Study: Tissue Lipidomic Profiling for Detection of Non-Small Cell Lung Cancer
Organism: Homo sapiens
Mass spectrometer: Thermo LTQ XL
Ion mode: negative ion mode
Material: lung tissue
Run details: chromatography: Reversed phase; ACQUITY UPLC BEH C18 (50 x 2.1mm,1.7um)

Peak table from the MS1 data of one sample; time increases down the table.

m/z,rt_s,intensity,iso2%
156.030,508,6.2e4,-
686.514,508,5.3e4,-
151.050,508,5.2e4,-
289.055,509,1.4e5,-
854.645,509,7.7e4,-
219.067,509,4.6e4,-
266.039,509,4.5e4,-
898.607,510,1.6e5,-
664.514,510,1.2e5,-
213.077,510,6.4e4,-
233.046,510,6.2e4,-
317.050,510,6.2e4,-
848.587,510,5.4e4,-
224.803,511,5.4e5,-
226.801,511,4.0e5,-
134.864,511,3.9e5,-
249.978,511,3.4e5,-
455.102,511,3.3e5,-
163.907,511,2.7e5,-
136.862,511,2.4e5,-
235.926,511,2.1e5,-
575.501,511,1.9e5,-
210.883,511,1.2e5,-
165.905,511,1.1e5,-
623.537,511,8.8e4,-
603.523,511,7.6e4,-
112.988,511,7.2e4,-
155.873,511,6.7e4,-
148.014,511,6.1e4,-
187.050,511,4.7e4,-
784.512,512,5.0e4,-
190.061,512,4.6e4,-
948.620,513,4.3e5,21
864.613,513,6.5e4,-
866.576,513,6.0e4,-
126.018,513,5.3e4,-
830.526,513,5.3e4,-
234.042,513,5.2e4,-
762.530,515,2.2e5,-
834.529,515,2.1e5,-
139.014,515,6.7e4,-
792.553,516,4.5e5,20
1108.657,516,2.4e5,25
538.520,516,8.9e4,-
117.019,516,8.7e4,-
1058.641,516,8.4e4,-
299.919,516,5.8e4,-
247.062,516,4.8e4,-
117.044,516,4.5e4,-
198.041,516,4.4e4,-
777.613,518,2.7e5,-
313.239,518,6.1e4,-
103.039,518,4.9e4,-
574.498,519,4.4e5,-
576.494,519,1.5e5,-
840.613,519,1.5e5,-
162.066,519,1.3e5,-
763.535,519,1.0e5,-
187.041,519,5.9e4,-
208.026,520,5.3e4,-
190.025,520,4.6e4,-
865.574,521,1.9e5,-
778.618,521,1.3e5,-
889.582,521,1.2e5,-
625.517,521,5.4e4,-
124.039,521,5.1e4,-
125.034,521,4.5e4,-
351.074,522,2.1e5,-
362.715,522,6.9e4,-
228.798,522,6.3e4,-
217.835,522,5.9e4,-
134.893,522,5.8e4,-
914.586,522,5.3e4,-
131.070,522,4.9e4,-
257.842,522,4.7e4,-
187.014,522,4.3e4,-
279.053,523,2.8e5,-
191.010,523,6.5e4,-
238.037,523,4.9e4,-
129.018,525,5.6e5,-
666.434,525,1.3e5,-
255.844,525,1.2e5,-
325.184,525,9.4e4,-
205.035,525,7.1e4,-
360.715,525,6.7e4,-
872.499,525,5.2e4,-
240.927,525,5.2e4,-
216.041,525,5.0e4,-
325.078,526,3.2e5,-
380.088,526,2.9e5,-
280.092,526,1.3e5,-
701.513,526,8.2e4,-
866.628,526,7.9e4,-
249.042,526,7.0e4,-
160.998,526,4.5e4,-
224.023,526,4.4e4,-
316.739,527,3.9e5,-
1130.663,527,1.3e5,-
265.148,527,1.0e5,-
145.003,527,6.4e4,-
